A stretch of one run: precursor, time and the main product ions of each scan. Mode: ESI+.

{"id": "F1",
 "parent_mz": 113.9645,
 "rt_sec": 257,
 "data": [[113.968, 100.0], [90.946, 85.2], [90.002, 48.7], [111.019, 33.8], [99.007, 21.6]]}

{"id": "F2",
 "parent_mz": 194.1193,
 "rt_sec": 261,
 "data": [[194.119, 100.0], [136.047, 15.3], [110.953, 13.6], [119.086, 11.9], [123.042, 11.9], [146.998, 11.9], [170.978, 11.9], [153.955, 11.1], [184.989, 11.1], [149.002, 9.8], [171.990, 8.9], [150.968, 7.7], [151.122, 5.1]]}

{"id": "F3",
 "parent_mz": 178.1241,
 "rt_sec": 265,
 "data": [[178.124, 100.0], [119.049, 15.3], [135.927, 10.3], [159.959, 8.8], [118.945, 8.2], [149.012, 7.4], [155.977, 7.4], [91.055, 6.8], [119.089, 6.8], [126.972, 6.5], [135.973, 6.5], [155.936, 5.3], [99.972, 4.7], [167.023, 3.5]]}

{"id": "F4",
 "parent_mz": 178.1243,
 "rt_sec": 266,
 "data": [[178.123, 100.0], [119.048, 11.1], [117.074, 8.0], [155.985, 8.0], [149.028, 6.8], [131.037, 6.1], [161.064, 5.9], [74.936, 5.2], [135.925, 5.2], [165.975, 4.9], [117.959, 4.5], [117.987, 4.5], [171.949, 4.5], [128.963, 2.6], [155.937, 2.6]]}

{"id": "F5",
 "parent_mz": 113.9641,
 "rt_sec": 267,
 "data": [[113.964, 100.0], [90.949, 48.5], [112.014, 27.9], [108.958, 19.8], [111.013, 19.8], [80.995, 19.1], [100.944, 15.4]]}

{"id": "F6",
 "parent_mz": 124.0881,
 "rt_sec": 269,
 "data": [[124.090, 100.0], [80.046, 40.0], [113.966, 36.5], [106.002, 24.3], [116.972, 24.3], [115.959, 20.0], [115.939, 14.8], [114.969, 12.2]]}

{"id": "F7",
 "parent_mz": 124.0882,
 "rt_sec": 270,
 "data": [[124.087, 100.0], [99.952, 44.8]]}

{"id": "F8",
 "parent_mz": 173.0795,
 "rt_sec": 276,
 "data": [[173.081, 100.0], [125.958, 11.7], [152.031, 10.9], [149.938, 10.2], [157.106, 9.8], [131.935, 9.1], [126.967, 8.7], [113.943, 7.6], [127.025, 7.6], [167.952, 7.2], [150.944, 4.9]]}

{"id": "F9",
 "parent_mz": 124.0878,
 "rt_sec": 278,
 "data": [[124.088, 100.0], [115.966, 28.7], [118.966, 26.2], [113.961, 23.8], [100.941, 19.7], [80.049, 18.9], [119.029, 15.6], [116.970, 14.8], [115.944, 13.9]]}

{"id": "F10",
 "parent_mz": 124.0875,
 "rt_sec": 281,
 "data": [[124.086, 100.0], [84.959, 30.0]]}

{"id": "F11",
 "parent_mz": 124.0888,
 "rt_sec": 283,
 "data": [[124.085, 100.0], [115.968, 68.6], [80.051, 52.9], [90.948, 28.6], [96.043, 28.6], [113.957, 20.0]]}

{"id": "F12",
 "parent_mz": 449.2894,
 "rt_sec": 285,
 "data": [[449.286, 100.0], [308.327, 13.7], [382.859, 11.9], [383.084, 10.8], [313.834, 10.1], [447.199, 10.1], [351.094, 9.7], [401.259, 9.7], [383.443, 9.0], [354.893, 8.6], [425.730, 8.6], [212.855, 8.3], [200.921, 7.9], [315.204, 7.9], [447.347, 7.9], [187.017, 7.6], [266.942, 7.6], [343.174, 7.6]]}

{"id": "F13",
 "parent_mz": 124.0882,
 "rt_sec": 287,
 "data": [[124.090, 100.0], [78.036, 47.7], [84.965, 41.8], [106.065, 31.3], [79.056, 26.8]]}

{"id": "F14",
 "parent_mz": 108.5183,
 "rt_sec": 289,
 "data": [[98.512, 100.0], [97.516, 13.1], [87.003, 4.9]]}

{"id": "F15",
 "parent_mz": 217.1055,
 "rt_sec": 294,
 "data": [[217.105, 100.0], [212.996, 15.0], [174.960, 13.9], [171.799, 5.9], [166.945, 4.9], [159.009, 4.6], [151.981, 4.4], [192.968, 4.2], [172.150, 4.0], [176.953, 4.0], [173.975, 3.8], [146.995, 3.4]]}

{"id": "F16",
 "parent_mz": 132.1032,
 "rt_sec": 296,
 "data": [[86.098, 100.0], [132.104, 51.7], [113.968, 21.3], [111.020, 13.9], [108.100, 8.9], [101.010, 7.9], [111.001, 7.4], [90.973, 7.2], [97.011, 6.4]]}

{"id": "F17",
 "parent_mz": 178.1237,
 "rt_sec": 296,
 "data": [[178.125, 100.0], [91.054, 13.6], [119.041, 7.6], [143.084, 6.8], [135.929, 6.3], [155.931, 5.0], [130.964, 4.8], [153.934, 4.5]]}

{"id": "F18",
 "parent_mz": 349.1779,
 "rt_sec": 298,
 "data": [[349.179, 100.0], [227.025, 5.5], [184.945, 5.4], [144.069, 5.1], [311.957, 4.9], [266.947, 4.7], [268.880, 4.7], [306.993, 4.5], [162.990, 4.2], [239.041, 4.2], [144.032, 4.1], [186.929, 4.0], [308.125, 3.8], [317.921, 3.8], [318.959, 3.8], [327.238, 3.7], [347.125, 3.7], [137.043, 3.5]]}

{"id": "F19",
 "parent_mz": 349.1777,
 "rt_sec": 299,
 "data": [[349.177, 100.0], [276.953, 15.1], [279.090, 13.5], [281.090, 13.5], [310.960, 12.2], [328.334, 11.8], [347.290, 11.4], [117.958, 9.8], [222.949, 9.8], [318.853, 9.8], [320.914, 9.8], [341.916, 9.4], [344.920, 9.4], [242.894, 9.0], [248.942, 8.6], [297.980, 8.6], [234.919, 8.2], [219.904, 7.3]]}

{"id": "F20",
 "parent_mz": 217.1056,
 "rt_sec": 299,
 "data": [[217.106, 100.0], [131.003, 16.1], [133.927, 14.1], [169.984, 12.8], [210.982, 10.5], [173.978, 9.5], [95.051, 8.5], [192.966, 8.5], [175.991, 8.2], [211.958, 7.2], [195.018, 6.9], [191.940, 4.6]]}

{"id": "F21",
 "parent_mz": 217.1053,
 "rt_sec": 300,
 "data": [[217.105, 100.0], [173.986, 19.0], [192.973, 12.2], [177.013, 8.1], [177.997, 8.1], [159.012, 7.9], [182.953, 7.9], [126.977, 7.1], [196.986, 7.1], [90.949, 6.9], [211.990, 6.1], [151.943, 4.6], [193.997, 4.1], [174.060, 3.3]]}

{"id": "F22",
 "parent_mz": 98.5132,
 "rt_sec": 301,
 "data": [[78.000, 100.0], [96.011, 79.5], [95.002, 48.7]]}

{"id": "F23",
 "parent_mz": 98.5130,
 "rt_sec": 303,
 "data": [[96.010, 100.0], [87.006, 50.0], [97.006, 34.6]]}

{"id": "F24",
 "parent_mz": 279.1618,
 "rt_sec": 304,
 "data": [[149.024, 100.0], [216.955, 14.0], [148.051, 12.2], [207.925, 12.2], [122.034, 11.3], [167.032, 11.3], [204.096, 10.9], [237.955, 10.9], [210.929, 10.4], [121.027, 10.0], [251.954, 9.5], [207.046, 9.1], [233.931, 8.6], [258.088, 8.6], [174.897, 7.7], [234.933, 7.7], [254.931, 6.8], [123.892, 6.3]]}

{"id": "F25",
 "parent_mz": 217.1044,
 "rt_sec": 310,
 "data": [[217.106, 100.0], [174.955, 23.4], [151.942, 18.1], [199.172, 16.5], [192.004, 16.1], [169.948, 13.3], [194.981, 12.9], [140.995, 11.3], [158.158, 11.3], [132.951, 10.5], [202.993, 10.5], [133.931, 9.7], [173.981, 8.5], [210.985, 8.1], [84.046, 7.7], [80.950, 7.3], [203.971, 6.9], [174.905, 6.5]]}

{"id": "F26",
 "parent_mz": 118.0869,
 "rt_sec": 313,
 "data": [[118.086, 100.0], [94.942, 8.8]]}

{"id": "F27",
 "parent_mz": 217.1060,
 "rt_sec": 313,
 "data": [[217.107, 100.0], [133.933, 24.4], [151.941, 16.0], [124.097, 14.7], [181.094, 10.4], [191.108, 9.1], [133.973, 8.1], [156.973, 8.1], [169.955, 7.8], [152.973, 7.2], [175.203, 7.2], [173.984, 6.8], [135.926, 5.2], [147.082, 4.9], [121.063, 3.6]]}

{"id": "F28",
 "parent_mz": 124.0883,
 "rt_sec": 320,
 "data": [[124.087, 100.0], [106.032, 29.2], [102.958, 21.7], [115.964, 21.7]]}

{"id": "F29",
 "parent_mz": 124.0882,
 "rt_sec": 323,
 "data": [[124.088, 100.0], [80.053, 24.6], [116.969, 17.2], [115.970, 14.2], [112.035, 11.6], [112.017, 6.9]]}

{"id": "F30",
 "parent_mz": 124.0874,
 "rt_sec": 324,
 "data": [[124.087, 100.0], [80.050, 54.5]]}

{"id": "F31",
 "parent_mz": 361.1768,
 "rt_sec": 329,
 "data": [[361.177, 100.0], [359.224, 11.3], [301.145, 9.6], [169.081, 9.2], [105.042, 8.5], [184.879, 8.2], [302.188, 8.2], [164.967, 7.8], [342.942, 7.8], [262.963, 7.5], [358.941, 7.5], [97.066, 7.2], [322.186, 6.5], [199.066, 6.1], [240.907, 6.1], [244.852, 6.1], [200.877, 5.8], [279.150, 5.8]]}

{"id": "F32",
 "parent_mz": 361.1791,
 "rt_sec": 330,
 "data": [[361.176, 100.0], [97.026, 14.4], [315.074, 11.1], [316.763, 11.1], [157.079, 10.7], [229.160, 10.3], [321.860, 9.5], [163.078, 8.6], [243.015, 8.6], [243.045, 8.6], [275.793, 8.6], [296.965, 7.8], [336.999, 7.8], [359.372, 7.8], [298.856, 7.4], [342.903, 7.4], [275.007, 6.6], [297.882, 6.2]]}

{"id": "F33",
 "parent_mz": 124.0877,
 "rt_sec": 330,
 "data": [[124.086, 100.0], [106.030, 20.3], [80.050, 14.6], [84.961, 13.3]]}

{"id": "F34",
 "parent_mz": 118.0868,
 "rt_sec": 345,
 "data": [[118.086, 100.0], [94.958, 3.5]]}

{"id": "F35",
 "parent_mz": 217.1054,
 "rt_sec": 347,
 "data": [[217.105, 100.0], [133.928, 19.5], [141.986, 10.8], [149.019, 7.9], [192.971, 7.9], [119.983, 7.4], [151.938, 7.4], [169.950, 7.4], [208.084, 7.4], [152.979, 6.6], [181.074, 6.3], [138.931, 6.1], [195.018, 6.1], [177.006, 5.8], [192.997, 5.5], [199.109, 5.3], [193.909, 5.0], [146.997, 4.7]]}

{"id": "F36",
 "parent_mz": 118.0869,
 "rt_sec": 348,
 "data": [[118.087, 100.0], [116.971, 27.2], [117.070, 21.7], [117.963, 14.5], [117.980, 8.5]]}

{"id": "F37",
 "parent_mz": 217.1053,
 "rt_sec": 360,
 "data": [[217.105, 100.0], [151.942, 11.5], [182.105, 7.4], [176.951, 7.0], [135.934, 6.5], [133.093, 5.9], [192.966, 5.7], [131.000, 5.0], [175.984, 5.0], [137.926, 4.6], [175.961, 4.6], [133.926, 4.4], [153.935, 3.3]]}

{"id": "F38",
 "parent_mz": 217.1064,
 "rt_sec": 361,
 "data": [[217.103, 100.0], [174.965, 17.2], [135.924, 14.4], [193.006, 12.7], [174.993, 11.3], [212.981, 10.7], [192.961, 10.3], [204.117, 10.3], [168.980, 9.6], [211.912, 9.3], [104.032, 8.6], [174.904, 8.6], [153.936, 7.6], [184.026, 7.6], [190.951, 7.6], [176.946, 5.5]]}

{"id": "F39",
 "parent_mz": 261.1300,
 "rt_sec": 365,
 "data": [[261.129, 100.0], [225.147, 16.1], [160.107, 15.6], [95.053, 15.1], [103.048, 14.1], [243.004, 13.7], [243.936, 13.2], [171.851, 12.7], [177.050, 9.8], [231.877, 9.8], [232.886, 9.8], [193.886, 8.3], [202.157, 5.9]]}

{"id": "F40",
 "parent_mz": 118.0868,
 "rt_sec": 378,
 "data": [[118.087, 100.0], [104.937, 9.3]]}

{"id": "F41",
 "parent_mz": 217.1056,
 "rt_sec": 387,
 "data": [[217.105, 100.0], [118.974, 12.6], [177.017, 10.7], [151.944, 9.4], [171.947, 7.8], [172.072, 7.2], [174.955, 7.2], [209.982, 7.2], [210.918, 7.0], [170.986, 6.4], [210.987, 6.4], [174.992, 6.2], [167.024, 5.6], [192.964, 5.4], [195.017, 3.8]]}

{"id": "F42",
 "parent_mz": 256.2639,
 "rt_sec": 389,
 "data": [[256.266, 100.0], [233.001, 11.0], [251.988, 9.3], [115.966, 9.0], [228.899, 8.3], [169.088, 7.8], [132.957, 6.1], [251.914, 5.9], [191.975, 5.6], [209.983, 5.4], [212.954, 4.9], [215.988, 4.4], [233.897, 4.1]]}

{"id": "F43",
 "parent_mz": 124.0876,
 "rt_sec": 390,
 "data": [[124.089, 100.0], [122.028, 10.5], [116.969, 7.0]]}

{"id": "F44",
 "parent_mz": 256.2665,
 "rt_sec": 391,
 "data": [[256.265, 100.0], [151.979, 11.2], [116.104, 10.0], [193.021, 10.0], [206.068, 8.5], [191.974, 8.2], [253.943, 8.2], [233.903, 7.9], [203.887, 7.6], [214.990, 7.6], [251.911, 7.6], [203.771, 7.0], [192.969, 6.7], [125.097, 5.8], [171.993, 5.5], [235.891, 5.5], [109.991, 5.2]]}

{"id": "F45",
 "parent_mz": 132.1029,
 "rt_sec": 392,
 "data": [[86.098, 100.0], [132.105, 50.5], [111.021, 20.5], [97.018, 10.9], [110.028, 10.9], [87.102, 9.2], [122.022, 8.3], [88.053, 6.3], [121.964, 5.3], [111.956, 4.9]]}

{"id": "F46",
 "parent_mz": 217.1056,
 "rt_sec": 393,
 "data": [[217.107, 100.0], [133.931, 14.2], [115.949, 12.9], [151.942, 12.6], [194.989, 10.5], [175.942, 9.9], [136.926, 8.6], [132.967, 8.1], [113.966, 7.5], [190.215, 7.3], [150.968, 5.6], [187.041, 5.4]]}

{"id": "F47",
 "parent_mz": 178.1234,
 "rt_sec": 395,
 "data": [[178.125, 100.0], [119.050, 16.4], [136.955, 12.7], [168.004, 9.3], [156.946, 8.2], [114.907, 7.1], [140.997, 6.9], [160.086, 6.3], [98.976, 3.4]]}

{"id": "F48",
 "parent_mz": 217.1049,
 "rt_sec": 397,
 "data": [[217.104, 100.0], [192.975, 12.5], [133.930, 8.8], [171.998, 8.8], [151.946, 8.5], [211.930, 6.9], [149.010, 6.6], [199.089, 6.6], [169.957, 5.6], [166.956, 5.0], [194.981, 5.0]]}

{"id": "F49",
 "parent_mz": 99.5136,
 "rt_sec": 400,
 "data": [[88.005, 100.0], [87.007, 87.9], [97.010, 66.7]]}

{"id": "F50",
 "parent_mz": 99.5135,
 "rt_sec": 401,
 "data": [[87.008, 100.0], [97.009, 82.7], [88.006, 60.5], [92.944, 46.9], [96.008, 34.6]]}

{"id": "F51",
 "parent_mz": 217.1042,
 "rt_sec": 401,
 "data": [[217.106, 100.0], [174.956, 16.2], [151.942, 10.7], [200.037, 8.5], [110.920, 8.2], [192.964, 7.0], [133.931, 6.7], [195.986, 6.7], [158.958, 6.2], [195.011, 6.2], [176.974, 5.2], [153.934, 4.0], [135.925, 3.7]]}

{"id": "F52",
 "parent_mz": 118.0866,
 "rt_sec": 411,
 "data": [[118.088, 100.0], [94.948, 8.9], [112.952, 5.9], [107.021, 5.7], [76.931, 4.0]]}

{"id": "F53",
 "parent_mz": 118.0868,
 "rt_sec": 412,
 "data": [[118.088, 100.0], [110.013, 11.0], [115.965, 5.5]]}

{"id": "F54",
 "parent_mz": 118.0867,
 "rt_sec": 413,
 "data": [[118.086, 100.0], [76.933, 10.0]]}

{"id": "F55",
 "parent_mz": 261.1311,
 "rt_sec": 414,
 "data": [[261.133, 100.0], [174.071, 12.0], [228.006, 9.6], [237.963, 9.4], [236.933, 8.2], [125.030, 7.9], [253.189, 7.6], [143.072, 6.4], [180.017, 6.1], [233.894, 5.3], [233.993, 5.3]]}

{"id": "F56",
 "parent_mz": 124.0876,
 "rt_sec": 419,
 "data": [[124.087, 100.0], [107.066, 11.3]]}

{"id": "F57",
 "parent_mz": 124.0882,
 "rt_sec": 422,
 "data": [[124.088, 100.0], [113.964, 7.7], [115.968, 7.0]]}

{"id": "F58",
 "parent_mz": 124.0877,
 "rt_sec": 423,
 "data": [[124.089, 100.0], [111.995, 7.9], [102.974, 6.6]]}

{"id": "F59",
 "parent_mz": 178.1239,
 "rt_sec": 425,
 "data": [[178.126, 100.0], [91.052, 12.5], [162.078, 8.5], [112.912, 6.9], [119.047, 6.9], [155.966, 4.7], [135.927, 4.4]]}

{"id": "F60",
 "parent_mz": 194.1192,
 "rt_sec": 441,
 "data": [[194.118, 100.0], [113.945, 15.7], [137.136, 11.0], [153.934, 9.3], [138.058, 8.5], [135.045, 8.1]]}

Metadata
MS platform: maXis
Run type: blank
Project: CalTech murine model autism study
